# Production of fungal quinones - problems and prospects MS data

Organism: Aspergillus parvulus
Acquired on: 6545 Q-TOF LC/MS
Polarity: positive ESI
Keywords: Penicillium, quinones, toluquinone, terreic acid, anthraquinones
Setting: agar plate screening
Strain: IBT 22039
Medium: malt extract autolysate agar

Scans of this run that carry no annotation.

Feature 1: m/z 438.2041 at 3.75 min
**WEAK (≤ 5 %)** 181.1128 153.0673
**MEDIUM (5–25 %)** 153.0533 122.0959
**STRONG (> 25 %)** 272.1382 181.0847

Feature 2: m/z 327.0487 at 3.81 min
**MEDIUM (5–25 %)** 293.0034 240.0047 239.1086 237.1270 174.7870 165.0542 98.9845 59.0485
**STRONG (> 25 %)** 327.0465 210.0703

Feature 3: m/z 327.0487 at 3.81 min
**MEDIUM (5–25 %)** 207.0690 180.8656 178.9094 152.1023
**STRONG (> 25 %)** 194.0483 152.0638 143.0807 131.0661

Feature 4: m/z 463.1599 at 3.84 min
**MEDIUM (5–25 %)** 420.1704 402.1570 385.8102 383.1472 369.1325 245.0805 197.0422
**STRONG (> 25 %)** 463.1571 419.1686 401.1569

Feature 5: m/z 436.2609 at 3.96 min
**WEAK (≤ 5 %)** 349.0258 283.2065 174.1281 162.1292 147.1018 120.0436 93.0567
**MEDIUM (5–25 %)** 391.2354
**STRONG (> 25 %)** 436.2590 408.2649

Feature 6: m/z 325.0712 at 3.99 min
**MEDIUM (5–25 %)** 194.2394 180.9590
**STRONG (> 25 %)** 325.0721 71.0476

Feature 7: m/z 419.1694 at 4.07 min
**WEAK (≤ 5 %)** 340.0978 327.0844 273.0572 231.1149 86.0955
**MEDIUM (5–25 %)** 375.1797 257.0784
**STRONG (> 25 %)** 419.1686 357.1663

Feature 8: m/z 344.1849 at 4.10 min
**MEDIUM (5–25 %)** 298.0714 221.0648
**STRONG (> 25 %)** 344.1828 261.8380 222.1041 130.0748 121.0824 98.9850 86.0957 58.9595

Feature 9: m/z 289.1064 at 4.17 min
**MEDIUM (5–25 %)** 63.4840
**STRONG (> 25 %)** 154.0780 129.0715

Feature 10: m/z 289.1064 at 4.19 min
**MEDIUM (5–25 %)** 240.1973 147.1265 56.9659
**STRONG (> 25 %)** 132.9714 129.0195 93.0676 72.9349 67.0522

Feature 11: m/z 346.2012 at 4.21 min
**WEAK (≤ 5 %)** 301.1718 172.0652 86.1201
**MEDIUM (5–25 %)** 329.0604 301.1506 253.1024 231.0614 197.1355 86.0954
**STRONG (> 25 %)** 346.1972

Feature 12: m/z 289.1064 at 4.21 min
**WEAK (≤ 5 %)** 204.7735 162.9807
**MEDIUM (5–25 %)** 259.0773 248.0002 206.9732 204.0086
**STRONG (> 25 %)** 257.0784

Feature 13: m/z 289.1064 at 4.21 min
**WEAK (≤ 5 %)** 127.1267
**MEDIUM (5–25 %)** 204.0529 162.9841 130.0648 56.0480
**STRONG (> 25 %)** 257.0789 206.9744 204.0085

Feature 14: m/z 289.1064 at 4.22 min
**MEDIUM (5–25 %)** 262.0288 228.0435 188.9632 169.0770 159.9723 77.0378 72.9350 56.9639
**STRONG (> 25 %)** 132.9717 55.9326

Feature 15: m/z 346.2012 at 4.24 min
**WEAK (≤ 5 %)** 310.0576 215.1035
**MEDIUM (5–25 %)** 305.1321 285.0709 261.0342 218.0126 125.1083
**STRONG (> 25 %)** 346.1981 87.9921

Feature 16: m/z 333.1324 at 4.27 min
**MEDIUM (5–25 %)** 275.7937 273.7484 273.7002 260.0123 257.0493 255.8698 233.9296 187.0101
**STRONG (> 25 %)** 333.1291 273.0724

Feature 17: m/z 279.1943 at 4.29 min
**WEAK (≤ 5 %)** 149.0238
**MEDIUM (5–25 %)** 261.1837 233.0736 145.0656 67.0536
**STRONG (> 25 %)** 279.1915

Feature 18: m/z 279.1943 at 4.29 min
**WEAK (≤ 5 %)** 171.8657
**MEDIUM (5–25 %)** 191.0259
**STRONG (> 25 %)** 174.0656 129.0708 65.0383

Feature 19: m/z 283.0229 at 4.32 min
**MEDIUM (5–25 %)** 265.0976 242.1843 170.1551 137.0953 43.0535
**STRONG (> 25 %)** 283.0218

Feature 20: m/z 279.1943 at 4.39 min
**WEAK (≤ 5 %)** 195.9088 127.0557
**MEDIUM (5–25 %)** 261.0779 251.0859 247.0610 83.0113
**STRONG (> 25 %)** 279.1932 219.0655

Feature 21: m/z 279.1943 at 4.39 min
**MEDIUM (5–25 %)** 149.0198
**STRONG (> 25 %)** 247.0586 237.0769 229.0471 219.0647 206.0513 205.0875 191.0685 173.0590 75.0245

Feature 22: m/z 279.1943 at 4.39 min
**MEDIUM (5–25 %)** 91.0553 42.0082
**STRONG (> 25 %)** 219.0650 121.0252 84.9575 83.0125 79.0526 77.0361 41.0369

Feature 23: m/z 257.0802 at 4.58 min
**WEAK (≤ 5 %)** 239.1641
**MEDIUM (5–25 %)** 123.0795
**STRONG (> 25 %)** 257.0789 60.0429

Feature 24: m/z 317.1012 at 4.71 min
**WEAK (≤ 5 %)** 258.0046 257.2280 236.0973
**MEDIUM (5–25 %)** 240.9961 84.0809
**STRONG (> 25 %)** 257.0784 235.0950

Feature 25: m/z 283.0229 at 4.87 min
**MEDIUM (5–25 %)** 224.2028
**STRONG (> 25 %)** 265.0865 235.0580 182.1886 159.0076 127.9898 89.0614 87.0422

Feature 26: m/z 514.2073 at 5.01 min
**MEDIUM (5–25 %)** 468.2041 367.1371 321.1337 296.1005 281.1356 179.0629
**STRONG (> 25 %)** 514.2070 486.2137 339.1440 227.0403

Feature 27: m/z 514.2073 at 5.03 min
**MEDIUM (5–25 %)** 310.1146 298.1195 244.1024
**STRONG (> 25 %)** 514.2070 486.2114 471.1612 367.1361 339.1426 227.0433 151.0457

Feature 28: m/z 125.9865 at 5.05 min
**MEDIUM (5–25 %)** 84.9363
**STRONG (> 25 %)** 84.9582

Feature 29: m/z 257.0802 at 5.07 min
**WEAK (≤ 5 %)** 233.0841 150.8222 136.0502 95.0462
**MEDIUM (5–25 %)** 245.0816 191.0371 186.0792 155.0802 95.0838
**STRONG (> 25 %)** 257.0790

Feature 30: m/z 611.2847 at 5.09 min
**MEDIUM (5–25 %)** 611.2828
**STRONG (> 25 %)** 317.1358 257.0785

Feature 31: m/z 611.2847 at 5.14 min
**MEDIUM (5–25 %)** 611.2825
**STRONG (> 25 %)** 317.1360 257.0785

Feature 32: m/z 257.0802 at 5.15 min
**WEAK (≤ 5 %)** 177.0849 98.1097
**MEDIUM (5–25 %)** 197.1165 193.0861 113.0587 95.0471
**STRONG (> 25 %)** 257.0786

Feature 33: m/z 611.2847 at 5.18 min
**WEAK (≤ 5 %)** 318.1418
**MEDIUM (5–25 %)** 611.2834
**STRONG (> 25 %)** 317.1353 257.0782

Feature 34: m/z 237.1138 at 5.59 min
**MEDIUM (5–25 %)** 191.0699 190.0624
**STRONG (> 25 %)** 237.1124 219.1018

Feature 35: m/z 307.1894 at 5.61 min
**MEDIUM (5–25 %)** 243.0671 205.0706 201.0273
**STRONG (> 25 %)** 273.2209 229.0287 216.0331 214.0276 199.0330 193.0328 173.0970

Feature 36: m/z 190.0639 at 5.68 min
**MEDIUM (5–25 %)** 172.0514 148.9072 101.0375
**STRONG (> 25 %)** 190.0599 175.0406 116.9762

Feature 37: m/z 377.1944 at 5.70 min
**MEDIUM (5–25 %)** 254.0952 154.0784
**STRONG (> 25 %)** 273.0232 272.0105 244.9891 242.9724 219.0660 218.0946 214.9822 55.0525

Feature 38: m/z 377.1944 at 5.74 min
**WEAK (≤ 5 %)** 173.1460 163.0741 125.0196
**MEDIUM (5–25 %)** 336.6649 317.1707 278.0158 173.0417 167.0877
**STRONG (> 25 %)** 377.1933

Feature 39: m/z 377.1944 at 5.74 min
**MEDIUM (5–25 %)** 245.0664 202.9823 173.0414 136.8777
**STRONG (> 25 %)** 239.9837 157.1003

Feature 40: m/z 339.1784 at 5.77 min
**MEDIUM (5–25 %)** 297.1704 219.0604 192.0732 191.0677 149.0195 59.0481
**STRONG (> 25 %)** 339.1761 279.1202 235.1308 175.0738

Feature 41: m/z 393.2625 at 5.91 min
**WEAK (≤ 5 %)** 375.2552 357.2963 188.1467 135.1144
**MEDIUM (5–25 %)** 353.1997 351.2142 98.9742
**STRONG (> 25 %)** 393.2598

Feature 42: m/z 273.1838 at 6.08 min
**MEDIUM (5–25 %)** 43.1243
**STRONG (> 25 %)** 273.1803

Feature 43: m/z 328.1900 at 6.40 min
**WEAK (≤ 5 %)** 288.2426 256.2285 252.9962 138.0695 102.0894
**MEDIUM (5–25 %)** 249.0837 176.9849 174.9923 98.9822
**STRONG (> 25 %)** 328.1885

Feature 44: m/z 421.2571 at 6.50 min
**WEAK (≤ 5 %)** 418.9072 375.7822 363.0445 361.1941 357.2700 177.0423 91.8654
**MEDIUM (5–25 %)** 379.2083
**STRONG (> 25 %)** 421.2557 375.2491

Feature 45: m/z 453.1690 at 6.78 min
**MEDIUM (5–25 %)** 435.2840 69.0679
**STRONG (> 25 %)** 453.1648

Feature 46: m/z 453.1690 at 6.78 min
**MEDIUM (5–25 %)** 84.4742
**STRONG (> 25 %)** 243.0988 119.0863 89.0606

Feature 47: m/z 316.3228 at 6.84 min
**WEAK (≤ 5 %)** 298.3104 85.1007 43.0536
**MEDIUM (5–25 %)** 88.0751 71.0846 70.0645 57.0690
**STRONG (> 25 %)** 316.3213 106.0850

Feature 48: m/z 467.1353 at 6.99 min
**MEDIUM (5–25 %)** 217.0498 205.0853 186.2218 173.0599 163.0384 157.0639 155.0494 135.0805 93.0320
**STRONG (> 25 %)** 233.0802

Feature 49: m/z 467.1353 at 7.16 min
**WEAK (≤ 5 %)** 163.0381 129.0690
**MEDIUM (5–25 %)** 205.0862 203.0704 187.0745 186.2207 175.0754 157.0649 147.0438
**STRONG (> 25 %)** 233.0804

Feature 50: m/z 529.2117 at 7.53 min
**WEAK (≤ 5 %)** 299.1585 292.2290 209.0777
**MEDIUM (5–25 %)** 260.1075 238.1237 105.0332 99.0776
**STRONG (> 25 %)** 529.2103 292.0942

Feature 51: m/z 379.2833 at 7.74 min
**MEDIUM (5–25 %)** 214.0004 44.9612
**STRONG (> 25 %)** 189.1102 136.1187 60.0430 43.0165

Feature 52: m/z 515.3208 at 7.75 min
**MEDIUM (5–25 %)** 231.1567 167.0364 41.0436
**STRONG (> 25 %)** 515.3158 369.1313 203.0563 185.0406 131.1047 101.0582 60.0508

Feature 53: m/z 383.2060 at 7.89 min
**WEAK (≤ 5 %)** 237.1590 163.1128
**MEDIUM (5–25 %)** 365.2477 362.7250 291.2130 265.1927 253.1579 102.0683 95.0843
**STRONG (> 25 %)** 383.2042

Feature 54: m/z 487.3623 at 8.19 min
**WEAK (≤ 5 %)** 57.0756
**MEDIUM (5–25 %)** 280.8217 133.0994 133.0835
**STRONG (> 25 %)** 487.3621

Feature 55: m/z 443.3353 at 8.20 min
**WEAK (≤ 5 %)** 45.0330
**MEDIUM (5–25 %)** 282.1839 281.1803 178.0224 161.0272 111.0423 57.0692
**STRONG (> 25 %)** 443.3327

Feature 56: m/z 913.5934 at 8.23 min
**WEAK (≤ 5 %)** 639.4188 608.4154 508.2742 422.3373
**MEDIUM (5–25 %)** 895.5751 800.5065 484.7610 374.2422 295.2353
**STRONG (> 25 %)** 913.5906

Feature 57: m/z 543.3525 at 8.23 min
**MEDIUM (5–25 %)** 260.0069 185.0589 112.0097 98.9568
**STRONG (> 25 %)** 543.3521 497.3806 389.2486 185.0406 57.0694

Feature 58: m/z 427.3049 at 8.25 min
**MEDIUM (5–25 %)** 197.0771
**STRONG (> 25 %)** 295.2455 201.0415 186.2219 69.0682 67.0546

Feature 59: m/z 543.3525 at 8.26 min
**WEAK (≤ 5 %)** 382.0586
**MEDIUM (5–25 %)** 459.7082 381.2922 263.1254
**STRONG (> 25 %)** 543.3450 525.3413 382.2950 279.2192 185.0407 60.0427

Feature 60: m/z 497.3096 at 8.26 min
**WEAK (≤ 5 %)** 477.3131 456.8528 456.2689 353.2631 306.8357 124.0787 102.0927
**MEDIUM (5–25 %)** 480.3947 102.0652
**STRONG (> 25 %)** 497.3077

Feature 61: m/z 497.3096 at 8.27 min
**WEAK (≤ 5 %)** 479.4894 177.1110 59.0485 57.0320
**MEDIUM (5–25 %)** 186.2225 167.0338 133.0863 71.0841 45.0309
**STRONG (> 25 %)** 497.3082

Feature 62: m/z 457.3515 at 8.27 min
**WEAK (≤ 5 %)** 454.7784 454.2920 401.7478 143.1023 121.0821 99.0428 97.0988 81.0689
**MEDIUM (5–25 %)** 313.2737
**STRONG (> 25 %)** 457.3492

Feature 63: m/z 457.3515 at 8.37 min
**WEAK (≤ 5 %)** 455.4420 449.3040 390.3278 351.1996 313.3402 183.0660 161.1153
**MEDIUM (5–25 %)** 313.2737 127.0372
**STRONG (> 25 %)** 457.3489

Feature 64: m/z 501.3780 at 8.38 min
**WEAK (≤ 5 %)** 147.0814
**MEDIUM (5–25 %)** 357.2242 355.2404 86.0961 57.0312
**STRONG (> 25 %)** 501.3750

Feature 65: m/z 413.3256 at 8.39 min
**STRONG (> 25 %)** 253.0413 154.9200 45.0338

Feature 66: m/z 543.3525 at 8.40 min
**MEDIUM (5–25 %)** 497.3835 483.3314 203.0460 185.0547
**STRONG (> 25 %)** 543.3525 525.3418 341.1949 185.0436 59.0482 57.0317

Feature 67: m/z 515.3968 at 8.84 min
**WEAK (≤ 5 %)** 512.1505 453.3522 446.3005 401.2555 341.3027 139.0405 134.0448 99.0779 64.9766
**STRONG (> 25 %)** 515.3901

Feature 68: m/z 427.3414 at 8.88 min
**WEAK (≤ 5 %)** 145.0962
**MEDIUM (5–25 %)** 193.1954 81.0688 73.0262
**STRONG (> 25 %)** 427.3389 132.0124 69.0678

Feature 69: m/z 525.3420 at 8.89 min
**WEAK (≤ 5 %)** 353.2637 313.2731 203.1797 197.0786 184.0728 123.0404 71.0850 41.0364
**MEDIUM (5–25 %)** 381.2961
**STRONG (> 25 %)** 525.3396

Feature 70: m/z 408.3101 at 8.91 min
**MEDIUM (5–25 %)** 391.3420 266.1720 222.1818 220.1664 187.2237 150.0888
**STRONG (> 25 %)** 250.1766 221.1734 186.2213 81.0168

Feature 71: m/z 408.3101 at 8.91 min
**MEDIUM (5–25 %)** 248.1581 192.1357 178.1196 150.0884 133.0838 94.0247
**STRONG (> 25 %)** 250.1768 187.2237 186.2212 81.0172

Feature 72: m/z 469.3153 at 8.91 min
**MEDIUM (5–25 %)** 122.1032
**STRONG (> 25 %)** 186.2221 81.0689 43.0165 40.9596

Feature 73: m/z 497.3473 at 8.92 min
**WEAK (≤ 5 %)** 381.2480 309.1679 195.0640 165.0560 102.0908
**MEDIUM (5–25 %)** 382.2999 123.0794
**STRONG (> 25 %)** 497.3436 381.2973 353.2650

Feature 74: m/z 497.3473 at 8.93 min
**WEAK (≤ 5 %)** 451.3000 384.1288 309.1869 257.2448 185.0776 117.0895
**MEDIUM (5–25 %)** 381.2953 353.2687 57.0679
**STRONG (> 25 %)** 497.3432

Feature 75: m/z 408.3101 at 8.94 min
**STRONG (> 25 %)** 406.2912 391.3405 391.3008 363.3053 362.2990 250.1774 221.1717 187.2245 186.2217 81.0175

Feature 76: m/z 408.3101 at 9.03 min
**MEDIUM (5–25 %)** 192.1372 178.1200 94.0245 81.0181
**STRONG (> 25 %)** 391.3416 266.1730 250.1773 221.1732 187.2246 186.2224

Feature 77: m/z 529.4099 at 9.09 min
**WEAK (≤ 5 %)** 511.3997 487.3289 469.3129 365.1947 313.2737 217.1056 111.1150
**MEDIUM (5–25 %)** 513.2841 133.0998
**STRONG (> 25 %)** 529.4073

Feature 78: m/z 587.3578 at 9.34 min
**STRONG (> 25 %)** 587.3556 257.0780

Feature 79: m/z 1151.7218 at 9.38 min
**WEAK (≤ 5 %)** 588.0021 587.5413
**MEDIUM (5–25 %)** 1143.0469 588.3545
**STRONG (> 25 %)** 1151.7207 587.3560

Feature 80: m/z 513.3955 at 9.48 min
**MEDIUM (5–25 %)** 381.1897 294.3177 293.2098 255.2334 237.1066 225.1874 101.0579 45.0307 43.0150
**STRONG (> 25 %)** 513.3913

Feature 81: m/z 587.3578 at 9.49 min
**WEAK (≤ 5 %)** 123.0402
**MEDIUM (5–25 %)** 579.4008 89.0581 60.0427
**STRONG (> 25 %)** 587.3541 257.0778

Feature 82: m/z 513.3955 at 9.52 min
**WEAK (≤ 5 %)** 510.9315 509.9710 293.2097 249.1113 102.0930
**MEDIUM (5–25 %)** 496.3193 454.2481 135.1002
**STRONG (> 25 %)** 513.3918

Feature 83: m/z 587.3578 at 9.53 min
**WEAK (≤ 5 %)** 570.3902 258.0822 179.1143
**STRONG (> 25 %)** 587.3554 257.0779

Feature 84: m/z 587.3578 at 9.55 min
**STRONG (> 25 %)** 587.3542 257.0782

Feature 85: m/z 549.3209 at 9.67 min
**WEAK (≤ 5 %)** 89.1077
**MEDIUM (5–25 %)** 405.2258 401.2285 317.1332 305.1731 173.1318 59.0467 57.0682
**STRONG (> 25 %)** 549.3173 180.0621

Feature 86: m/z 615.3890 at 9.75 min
**WEAK (≤ 5 %)** 273.1881 258.0821 233.1736
**STRONG (> 25 %)** 615.3855 257.0780

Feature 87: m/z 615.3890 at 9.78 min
**STRONG (> 25 %)** 615.3865 257.0784

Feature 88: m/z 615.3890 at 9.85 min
**WEAK (≤ 5 %)** 383.3322 87.0415
**STRONG (> 25 %)** 615.3847 257.0777

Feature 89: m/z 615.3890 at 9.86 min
**WEAK (≤ 5 %)** 381.2952
**MEDIUM (5–25 %)** 82.0330 59.0481
**STRONG (> 25 %)** 257.0781

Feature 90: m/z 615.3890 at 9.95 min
**WEAK (≤ 5 %)** 581.3661 381.4302 285.0766 257.8877 229.1405 175.1387 115.0734
**MEDIUM (5–25 %)** 57.0326
**STRONG (> 25 %)** 615.3863 257.0772

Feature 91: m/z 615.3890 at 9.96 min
**WEAK (≤ 5 %)** 59.0483
**MEDIUM (5–25 %)** 615.3844
**STRONG (> 25 %)** 257.0784

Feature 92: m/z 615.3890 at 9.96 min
**WEAK (≤ 5 %)** 73.0645
**MEDIUM (5–25 %)** 597.3072 557.4493 329.1601 148.9952 138.0929 59.0479
**STRONG (> 25 %)** 257.0786

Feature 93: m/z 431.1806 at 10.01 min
**WEAK (≤ 5 %)** 429.2477 57.0314
**MEDIUM (5–25 %)** 401.1331 287.1462
**STRONG (> 25 %)** 431.1776 416.1552 415.1461

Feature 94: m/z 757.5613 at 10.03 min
**WEAK (≤ 5 %)** 751.5397 751.4742 750.2244 713.0056 215.1651 203.1247
**MEDIUM (5–25 %)** 739.5542 184.0731 59.0479
**STRONG (> 25 %)** 757.5584

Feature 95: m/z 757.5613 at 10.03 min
**MEDIUM (5–25 %)** 739.5494 573.4779 549.5117 531.4964 447.3654 277.2699 185.0760 59.0484
**STRONG (> 25 %)** 757.5585 184.0726

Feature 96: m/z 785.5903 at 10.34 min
**MEDIUM (5–25 %)** 185.0755
**STRONG (> 25 %)** 785.5878 184.0728

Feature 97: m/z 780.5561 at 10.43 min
**MEDIUM (5–25 %)** 535.3798 414.3207 407.2965 359.2511 233.1732 59.0478
**STRONG (> 25 %)** 780.5526 734.5833 117.0882 57.0310

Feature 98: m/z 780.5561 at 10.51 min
**MEDIUM (5–25 %)** 778.1876 776.4049 773.0620 718.5309 531.9717 215.1642 102.0893
**STRONG (> 25 %)** 780.5590 552.0616 101.0932

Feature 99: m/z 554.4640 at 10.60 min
**MEDIUM (5–25 %)** 537.4357 495.8654 461.3815 228.2394 205.1405 117.0889 85.0982 71.0840 57.0679
**STRONG (> 25 %)** 554.4628

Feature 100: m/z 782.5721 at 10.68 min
**WEAK (≤ 5 %)** 766.5567 620.4523 523.3893 509.4098 319.2109 217.1817 57.0336
**MEDIUM (5–25 %)** 773.5742 60.0428
**STRONG (> 25 %)** 782.5721

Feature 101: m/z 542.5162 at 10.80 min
**WEAK (≤ 5 %)** 539.8598 303.1826 284.1788 141.1602 73.0646
**MEDIUM (5–25 %)** 525.3596 310.1404 283.2644 101.0582
**STRONG (> 25 %)** 542.5140

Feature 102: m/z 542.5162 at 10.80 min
**WEAK (≤ 5 %)** 301.2720
**MEDIUM (5–25 %)** 539.8438 284.2628 177.1143 150.9673 144.0741 45.0330
**STRONG (> 25 %)** 542.5134 283.2633

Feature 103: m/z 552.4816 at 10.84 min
**MEDIUM (5–25 %)** 541.3043 477.4131 349.2599 238.1714 59.0479
**STRONG (> 25 %)** 552.4837 543.8825 543.3762 535.4567 389.7642

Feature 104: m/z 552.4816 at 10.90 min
**MEDIUM (5–25 %)** 373.2200 117.0918 68.0887 59.0479
**STRONG (> 25 %)** 445.2405 300.3063 285.2757 177.1138 131.1047 57.0681

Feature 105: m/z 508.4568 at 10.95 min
**MEDIUM (5–25 %)** 421.3077 299.2895
**STRONG (> 25 %)** 508.4544 491.4275 379.2863 183.2069 157.1214 127.1460 115.0735 46.0639

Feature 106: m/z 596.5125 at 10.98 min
**MEDIUM (5–25 %)** 587.4070 579.4847 551.4529 209.1858 175.1301 131.1043 116.9647 85.0979 71.0844
**STRONG (> 25 %)** 596.5105

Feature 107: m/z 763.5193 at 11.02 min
**MEDIUM (5–25 %)** 59.0588
**STRONG (> 25 %)** 102.0899 101.0695 60.0430

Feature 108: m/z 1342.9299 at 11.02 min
**WEAK (≤ 5 %)** 1326.9056 681.4819 664.4539
**MEDIUM (5–25 %)** 1325.8993
**STRONG (> 25 %)** 1342.9288 680.4803 663.4537

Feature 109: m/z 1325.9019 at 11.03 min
**WEAK (≤ 5 %)** 664.4524 607.3928
**STRONG (> 25 %)** 1325.9027 663.4536

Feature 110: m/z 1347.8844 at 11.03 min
**WEAK (≤ 5 %)** 1340.7762 1340.7003 1339.4352 1330.8960 686.6691 682.4774 666.4600 665.4554
**MEDIUM (5–25 %)** 685.4358
**STRONG (> 25 %)** 1347.8850

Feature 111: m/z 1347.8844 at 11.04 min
**WEAK (≤ 5 %)** 686.4391 667.4730 665.4647
**STRONG (> 25 %)** 1347.8854 685.4357

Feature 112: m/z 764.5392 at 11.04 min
**MEDIUM (5–25 %)** 101.0695
**STRONG (> 25 %)** 764.5386 102.0901 60.0432

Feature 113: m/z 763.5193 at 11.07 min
**MEDIUM (5–25 %)** 59.0589
**STRONG (> 25 %)** 102.0899 101.0696 60.0433

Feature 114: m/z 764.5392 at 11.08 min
**MEDIUM (5–25 %)** 101.0695
**STRONG (> 25 %)** 764.5381 102.0900 60.0431

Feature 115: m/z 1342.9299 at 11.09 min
**MEDIUM (5–25 %)** 1326.9026 1325.8988 681.4837 664.4550
**STRONG (> 25 %)** 1342.9286 680.4808 663.4531

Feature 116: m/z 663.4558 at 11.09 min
**WEAK (≤ 5 %)** 607.3505 552.3375 73.0267
**MEDIUM (5–25 %)** 608.3941 439.2022
**STRONG (> 25 %)** 663.4540 607.3911 551.3276 495.2667

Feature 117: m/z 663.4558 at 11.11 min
**MEDIUM (5–25 %)** 551.3280 496.2666 383.1405 327.0753
**STRONG (> 25 %)** 495.2654 439.2025

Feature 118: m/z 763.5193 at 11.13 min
**WEAK (≤ 5 %)** 59.0590
**STRONG (> 25 %)** 102.0902 101.0695 60.0431
